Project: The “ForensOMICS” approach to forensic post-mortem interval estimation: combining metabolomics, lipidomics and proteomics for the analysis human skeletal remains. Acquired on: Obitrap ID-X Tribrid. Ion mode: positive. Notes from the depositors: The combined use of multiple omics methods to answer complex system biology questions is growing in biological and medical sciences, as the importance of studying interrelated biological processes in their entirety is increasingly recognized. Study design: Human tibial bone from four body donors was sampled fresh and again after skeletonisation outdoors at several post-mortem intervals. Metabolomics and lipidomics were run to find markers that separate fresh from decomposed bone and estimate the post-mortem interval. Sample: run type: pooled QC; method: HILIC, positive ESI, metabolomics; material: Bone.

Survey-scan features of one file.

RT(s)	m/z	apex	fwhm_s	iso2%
632	756.030	5.3e4	25	-
632	687.430	5.3e4	6	-
632	281.121	8.3e4	3	-
632	259.139	5.2e4	5	-
633	365.105	7.5e4	5	-
634	125.986	1.7e5	2	-
635	416.285	5.5e4	17	-
635	501.244	1.2e5	5	-
639	283.187	1.6e5	5	-
639	280.091	5.4e4	4	-
639	378.224	5.3e4	4	-
640	281.121	9.1e4	5	-
640	557.411	9.0e4	14	-
640	398.203	5.1e4	4	-
642	191.040	1.6e5	5	-
642	130.049	1.4e5	6	-
642	147.076	8.6e4	6	-
643	344.240	5.4e4	6	-
644	125.986	2.1e5	10	-
644	154.133	9.1e4	3	-
644	342.176	6.4e4	5	-
644	166.053	5.8e4	6	-
644	220.105	5.4e4	4	-
647	112.086	3.1e5	6	-
647	593.942	1.3e5	7	-
647	549.916	8.6e4	38	-
647	836.085	5.5e4	4	-
648	150.013	5.3e4	5	-
648	356.240	5.2e4	6	-
650	379.208	5.6e4	4	-
652	558.265	1.1e5	5	-
653	202.165	1.8e5	4	-
653	711.503	9.5e4	3	-
653	125.986	2.7e5	14	-
655	121.966	6.9e4	84	-
658	285.202	1.3e5	4	-
658	131.129	1.1e5	4	-
658	259.187	8.2e4	4	-
658	338.142	7.9e4	3	-
661	125.986	2.9e5	2	-
661	303.883	6.9e4	4	-
661	356.240	5.7e4	4	-
662	186.134	6.6e4	5	-
663	218.222	5.8e4	5	-
664	725.519	1.6e5	14	-
664	704.007	1.4e5	29	-
664	220.150	9.4e4	6	-
664	328.232	8.0e4	20	-
664	372.259	7.7e4	6	-
664	284.206	6.5e4	23	-
668	125.986	2.5e5	10	-
670	401.261	5.5e4	19	-
671	173.460	5.6e4	6	-
672	259.187	2.2e5	6	-
672	433.092	1.6e5	4	-
672	427.075	1.1e5	4	-
672	667.979	6.5e4	15	-
672	501.079	5.8e4	4	-
672	423.063	5.5e4	3	-
672	449.057	5.4e4	4	-
673	365.105	2.1e5	4	-
674	118.086	2.8e5	4	-
674	330.224	5.3e4	4	-
678	118.086	2.7e5	5	-
678	130.159	2.9e5	9	-
680	288.921	2.5e5	100	-
680	356.909	7.4e4	10	-
685	494.810	5.2e4	4	-
686	637.466	2.0e5	18	-
686	121.966	6.6e4	4	-
686	659.479	2.2e5	11	-
686	615.453	2.1e5	24	-
686	681.492	2.0e5	21	-
686	703.505	1.9e5	14	-
686	747.531	1.6e5	11	-
686	549.414	1.6e5	11	-
686	645.463	1.2e5	3	-
686	601.437	1.1e5	4	-
686	623.450	1.1e5	14	-
686	527.401	1.0e5	72	-
686	689.489	8.8e4	21	-
686	505.388	7.9e4	10	-
686	791.557	7.8e4	12	-
686	712.004	7.2e4	3	-
686	557.913	5.7e4	8	-
686	533.716	5.5e4	7	-
686	563.066	5.3e4	3	-
691	494.810	7.9e4	5	-
691	471.794	5.1e4	5	-
691	303.883	6.9e4	6	-
693	130.159	3.4e5	136	-
693	118.086	2.8e5	23	-
694	173.460	6.3e4	3	-
701	494.810	2.1e5	2	-
701	471.794	1.4e5	2	-
701	303.883	8.0e4	3	-
706	471.794	2.5e5	2	-
706	303.883	1.6e5	2	-
706	184.985	1.1e5	7	-
707	118.086	2.8e5	8	-
708	202.227	2.1e5	5	-
712	220.934	1.4e5	105	-
714	520.331	1.5e5	204	-
716	174.134	2.0e5	5	-
722	494.810	2.2e5	2	-
722	471.794	1.3e5	2	-
722	303.883	8.7e4	3	-
723	152.947	6.3e4	100	-
724	494.810	3.2e5	2	-
724	471.794	1.8e5	3	-
724	492.817	5.7e4	3	-
726	121.966	7.4e4	40	-
727	350.892	6.1e4	52	-
728	282.904	6.3e4	58	-
731	494.810	8.9e4	2	-
731	471.794	5.7e4	2	-
744	143.996	1.1e5	70	-
744	494.810	6.3e4	3	-
745	294.877	5.6e4	29	-
750	164.920	1.5e5	22	-
750	226.890	7.0e4	21	-
753	284.869	7.0e4	8	-
753	204.908	6.3e4	9	-
754	262.887	1.9e5	4	-
755	121.966	8.8e4	136	-
755	372.926	5.1e4	9	-
756	292.941	8.3e4	15	-
756	482.964	7.3e4	6	-
756	367.971	7.0e4	7	-
756	257.932	6.7e4	10	-
756	601.851	6.0e4	8	-
756	269.925	5.7e4	15	-
756	942.937	5.4e4	4	-
756	827.944	5.3e4	4	-
757	366.909	1.5e5	9	-
757	252.976	9.0e4	7	-
757	481.902	8.6e4	7	-
757	712.950	5.7e4	5	-
757	597.957	5.3e4	6	-
757	596.896	5.2e4	5	-
758	381.874	1.0e5	9	-
758	248.021	9.7e4	5	-
758	363.015	6.4e4	5	-
759	486.858	7.3e4	10	-
762	118.086	3.5e5	103	-
762	386.829	5.4e4	12	-
763	142.938	2.1e5	20	-
763	371.864	1.1e5	15	-
763	376.820	9.0e4	9	-
763	491.813	5.6e4	14	-
764	382.837	7.1e4	11	-
764	297.897	6.9e4	17	-
768	164.920	8.5e4	17	-
773	494.811	5.4e4	8	-
774	110.008	1.0e5	4	-
774	128.019	1.6e5	4	-
778	110.008	3.4e5	9	13
778	128.019	2.8e5	12	17
778	202.997	1.2e5	11	-
779	239.966	6.5e4	11	-
782	494.811	7.2e4	4	-
797	372.259	7.8e4	4	-
797	240.180	6.1e4	6	-
797	464.372	5.1e4	4	-
803	184.985	2.7e5	4	-
803	139.987	1.7e5	4	-
803	470.810	1.5e5	4	-
803	143.958	1.2e5	4	-
803	453.784	1.2e5	4	-
803	140.995	1.1e5	4	-
803	186.980	1.1e5	4	-
803	492.815	1.1e5	4	-
803	570.710	8.7e4	5	-
803	512.820	8.1e4	5	-
803	306.891	7.9e4	5	-
803	161.969	7.6e4	4	-
803	141.983	6.5e4	4	-
805	471.794	3.5e5	4	-
805	303.883	2.5e5	4	-
805	489.805	1.0e5	4	-
805	469.799	5.3e4	5	-
808	492.817	6.7e4	2	-
812	494.811	7.5e4	3	-
812	303.883	6.1e4	3	-
813	127.058	7.2e4	9	-
814	226.890	5.6e4	15	-
814	288.921	7.1e4	16	-
823	344.875	2.8e5	15	-
823	474.832	2.6e5	15	-
823	412.862	2.2e5	23	-
823	362.885	2.1e5	16	-
823	542.819	1.2e5	8	-
823	604.789	9.8e4	6	-
823	273.954	8.0e4	16	-
823	480.849	7.9e4	31	-
823	448.833	7.1e4	19	-
823	112.978	6.7e4	18	-
823	144.992	6.3e4	20	-
823	672.776	5.7e4	7	-
823	391.858	5.5e4	22	-
823	610.746	5.5e4	8	-
824	385.901	1.5e5	16	-
824	129.979	8.7e4	19	-
824	129.981	6.3e4	20	-
825	118.086	1.8e5	7	-
825	125.988	1.5e5	22	-
825	102.970	8.1e4	32	-
826	494.810	1.2e5	2	-
826	303.883	1.0e5	2	-
826	275.887	8.6e4	4	-
826	293.897	8.9e4	5	-
826	461.802	7.2e4	11	-
826	316.913	6.0e4	6	-
826	184.985	5.7e4	3	-
826	405.845	5.6e4	4	-
826	392.815	5.6e4	2	-
828	307.905	7.5e4	40	-
828	386.863	6.9e4	32	-
828	250.938	6.0e4	23	-
828	516.820	5.6e4	30	-
830	130.159	1.9e5	5	-
830	126.989	1.4e5	26	-
830	118.086	1.7e5	4	-
835	130.159	1.8e5	6	-
839	118.086	1.9e5	15	-
853	124.087	8.4e4	2	-
854	118.086	1.9e5	13	-
858	494.810	5.1e4	8	-
859	124.087	8.8e4	2	-
863	141.958	2.0e5	3	-
863	182.984	7.2e4	3	-
864	303.883	5.1e4	4	-
869	118.086	1.6e5	4	-
871	118.086	1.8e5	9	-
878	141.958	3.0e5	6	-
878	182.984	1.1e5	2	-
878	159.969	6.2e4	2	-
